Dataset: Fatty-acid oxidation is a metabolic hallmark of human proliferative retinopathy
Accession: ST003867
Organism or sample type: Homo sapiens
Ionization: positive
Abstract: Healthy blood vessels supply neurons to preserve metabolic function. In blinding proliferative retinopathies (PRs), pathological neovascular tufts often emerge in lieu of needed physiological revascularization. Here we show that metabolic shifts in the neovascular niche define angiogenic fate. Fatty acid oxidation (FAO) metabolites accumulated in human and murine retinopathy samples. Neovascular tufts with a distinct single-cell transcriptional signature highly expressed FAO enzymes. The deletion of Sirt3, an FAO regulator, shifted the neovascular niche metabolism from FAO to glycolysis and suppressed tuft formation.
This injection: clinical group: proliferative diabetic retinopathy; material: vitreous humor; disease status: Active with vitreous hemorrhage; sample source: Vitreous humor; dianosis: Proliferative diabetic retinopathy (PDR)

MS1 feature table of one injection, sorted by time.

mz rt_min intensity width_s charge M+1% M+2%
273.089 2.00 1.5e5 4 - - -
321.019 2.00 1.4e5 2 - - -
327.264 2.01 5.6e5 4 - - -
473.155 2.01 4.8e5 3 - - -
347.315 2.01 3.2e5 3 - - -
364.233 2.01 2.2e5 4 - - -
364.342 2.01 2.1e5 3 - - -
319.299 2.01 1.8e5 5 - - -
81.045 2.01 1.1e5 5 - - -
97.101 2.02 9.5e5 4 - - -
80.049 2.02 6.7e5 3 - - -
212.201 2.02 5.5e5 4 - - -
429.300 2.02 5.5e5 4 1 26 -
333.300 2.02 4.4e5 3 - - -
229.120 2.02 3.8e5 3 - - -
208.191 2.02 3.6e5 3 - - -
395.363 2.02 3.4e5 3 - - -
331.175 2.02 3.3e5 5 - - -
376.318 2.02 3.1e5 3 - - -
82.065 2.02 2.6e5 3 - - -
397.306 2.02 1.9e5 3 - - -
341.157 2.02 1.6e5 4 - - -
404.228 2.02 1.2e5 5 - - -
352.321 2.03 1.3e6 4 1 29 -
373.201 2.03 1.2e6 3 - - -
223.988 2.03 1.1e6 5 - - -
448.233 2.03 8.8e5 3 1 26 -
256.263 2.03 8.5e5 3 - - -
348.202 2.03 7.0e5 4 - - -
149.060 2.03 7.0e5 4 - - -
593.333 2.03 6.5e5 3 1 31 -
393.207 2.03 5.4e5 3 - - -
118.086 2.03 5.1e5 3 - - -
101.096 2.03 4.8e5 4 - - -
350.326 2.03 2.6e5 3 - - -
182.962 2.03 2.4e5 4 - - -
287.110 2.03 2.3e5 2 - - -
353.157 2.03 1.8e5 2 - - -
585.271 2.03 1.8e5 2 - - -
224.989 2.03 1.1e5 4 - - -
170.117 2.04 1.5e6 3 - - -
319.284 2.04 1.0e6 3 - - -
255.123 2.04 6.6e5 4 - - -
188.128 2.04 4.4e5 3 - - -
336.311 2.04 4.3e5 2 - - -
172.133 2.05 1.5e6 4 - - -
227.128 2.05 1.4e6 4 1 12 -
304.175 2.05 9.9e5 3 - - -
306.155 2.05 5.2e5 6 - - -
142.123 2.05 4.7e5 5 - - -
245.138 2.05 4.5e5 4 - - -
227.091 2.05 3.5e5 4 - - -
297.133 2.05 3.3e5 6 - - -
291.253 2.05 3.0e5 2 - - -
339.180 2.05 2.7e5 4 - - -
337.200 2.05 1.8e5 3 - - -
271.118 2.05 1.8e5 6 - - -
259.118 2.05 1.4e5 6 - - -
138.091 2.05 1.3e5 10 - - -
299.139 2.06 1.5e6 3 1 15 -
179.107 2.06 1.4e6 4 1 10 -
109.065 2.06 1.3e6 4 - - -
139.112 2.06 1.3e6 4 - - -
167.107 2.06 1.3e6 5 1 10 -
165.091 2.06 1.2e6 4 - - -
397.310 2.06 1.2e6 3 - - -
101.060 2.06 1.1e6 3 - - -
127.075 2.06 1.1e6 3 - - -
125.060 2.06 1.1e6 3 - - -
125.096 2.06 1.1e6 4 - - -
475.171 2.06 9.4e5 3 1 25 -
151.112 2.06 8.9e5 4 - - -
193.122 2.06 8.7e5 3 - - -
267.159 2.06 8.3e5 3 - - -
195.101 2.06 8.2e5 3 - - -
197.117 2.06 7.9e5 3 - - -
235.190 2.06 7.9e5 2 - - -
209.117 2.06 7.6e5 5 - - -
171.101 2.06 7.5e5 19 - - -
181.122 2.06 7.4e5 16 - - -
398.093 2.06 7.1e5 3 - - -
223.133 2.06 7.1e5 3 - - -
151.075 2.06 6.7e5 3 - - -
426.357 2.06 6.6e5 2 - - -
225.148 2.06 6.5e5 4 - - -
131.070 2.06 6.3e5 3 - - -
213.112 2.06 6.2e5 4 - - -
251.128 2.06 6.2e5 5 - - -
283.154 2.06 6.2e5 3 - - -
389.268 2.06 6.1e5 2 - - -
269.138 2.06 6.1e5 4 - - -
225.112 2.06 5.9e5 7 - - -
207.138 2.06 5.7e5 3 - - -
253.143 2.06 5.4e5 4 - - -
583.255 2.06 5.3e5 4 1 40 -
185.117 2.06 5.1e5 3 - - -
149.096 2.06 5.0e5 4 - - -
237.148 2.06 5.0e5 4 - - -
177.127 2.06 5.0e5 4 - - -
361.201 2.06 5.0e5 2 - - -
343.259 2.06 4.9e5 2 - - -
165.102 2.06 4.8e5 3 - - -
424.363 2.06 4.8e5 2 - - -
163.112 2.06 4.7e5 3 - - -
199.096 2.06 4.4e5 8 - - -
179.143 2.06 4.3e5 4 - - -
167.070 2.06 4.2e5 8 - - -
243.123 2.06 4.2e5 14 - - -
257.138 2.06 4.1e5 3 - - -
363.310 2.06 4.1e5 2 - - -
191.107 2.06 3.9e5 3 - - -
380.337 2.06 3.9e5 2 - - -
415.316 2.06 3.8e5 3 - - -
350.305 2.06 3.8e5 4 - - -
326.305 2.06 3.7e5 3 - - -
265.143 2.06 3.7e5 3 - - -
474.163 2.06 3.7e5 3 - - -
159.117 2.06 3.7e5 3 - - -
408.368 2.06 3.4e5 2 - - -
466.410 2.06 3.4e5 2 - - -
205.122 2.06 3.3e5 4 - - -
235.133 2.06 3.3e5 4 - - -
187.096 2.06 3.3e5 4 - - -
201.112 2.06 3.3e5 13 - - -
297.170 2.06 3.2e5 3 - - -
95.049 2.06 3.2e5 6 - - -
422.384 2.06 3.1e5 2 - - -
93.070 2.06 3.0e5 4 - - -
437.374 2.06 3.0e5 2 - - -
161.096 2.06 3.0e5 6 - - -
323.185 2.06 2.9e5 3 - - -
166.086 2.06 2.9e5 3 - - -
285.170 2.06 2.9e5 3 - - -
315.134 2.06 2.9e5 3 - - -
167.020 2.06 2.8e5 8 - - -
177.091 2.06 2.8e5 4 - - -
431.206 2.06 2.8e5 3 - - -
599.250 2.06 2.8e5 3 - - -
295.154 2.06 2.7e5 3 - - -
143.070 2.06 2.7e5 10 - - -
186.185 2.06 2.6e5 4 - - -
157.122 2.06 2.6e5 3 - - -
370.331 2.06 2.6e5 2 - - -
207.102 2.06 2.6e5 6 - - -
219.138 2.06 2.5e5 5 - - -
237.112 2.06 2.5e5 7 - - -
417.336 2.06 2.5e5 3 - - -
366.300 2.06 2.4e5 3 - - -
353.196 2.06 2.4e5 2 - - -
267.123 2.06 2.3e5 6 - - -
364.196 2.06 2.3e5 4 - - -
217.159 2.06 2.3e5 3 - - -
233.153 2.06 2.3e5 4 - - -
309.170 2.06 2.2e5 5 - - -
307.190 2.06 2.2e5 4 - - -
293.175 2.06 2.2e5 3 - - -
394.353 2.06 2.2e5 2 - - -
357.191 2.06 2.2e5 3 - - -
285.133 2.06 2.2e5 4 - - -
325.165 2.06 2.1e5 4 - - -
277.180 2.06 2.1e5 4 - - -
189.127 2.06 2.1e5 4 - - -
197.081 2.06 2.1e5 6 - - -
327.180 2.06 2.0e5 8 - - -
355.211 2.06 2.0e5 8 - - -
223.096 2.06 1.9e5 7 - - -
311.149 2.06 1.8e5 5 - - -
369.190 2.06 1.8e5 3 - - -
173.117 2.06 1.7e5 5 - - -
367.211 2.06 1.7e5 4 - - -
277.143 2.06 1.6e5 2 - - -
329.159 2.06 1.6e5 4 - - -
71.049 2.06 1.6e5 5 - - -
291.195 2.06 1.3e5 4 - - -
362.217 2.06 1.3e5 5 - - -
363.216 2.06 1.5e6 2 - - -
212.164 2.06 1.5e6 3 - - -
301.118 2.06 1.4e6 3 1 17 -
372.347 2.06 1.3e6 2 - - -
348.056 2.06 1.2e6 2 - - -
214.180 2.06 1.2e6 3 - - -
183.078 2.06 1.2e6 2 - - -
200.164 2.06 1.2e6 3 - - -
172.169 2.06 1.1e6 3 - - -
526.431 2.06 1.1e6 3 1 32 -
447.310 2.06 1.1e6 3 1 27 -
298.274 2.06 1.1e6 3 - - -
302.102 2.06 1.0e6 3 1 18 -
254.211 2.06 1.0e6 3 - - -
482.405 2.06 9.9e5 2 - - -
211.133 2.06 9.8e5 8 1 14 -
181.026 2.06 9.6e5 3 - - -
107.070 2.06 8.7e5 3 - - -
135.117 2.06 8.3e5 3 - - -
198.149 2.06 8.1e5 3 - - -
280.263 2.06 7.7e5 3 - - -
233.190 2.06 7.7e5 4 - - -
383.093 2.06 7.7e5 2 - - -
110.060 2.06 7.5e5 3 - - -
540.447 2.06 7.3e5 3 1 31 -
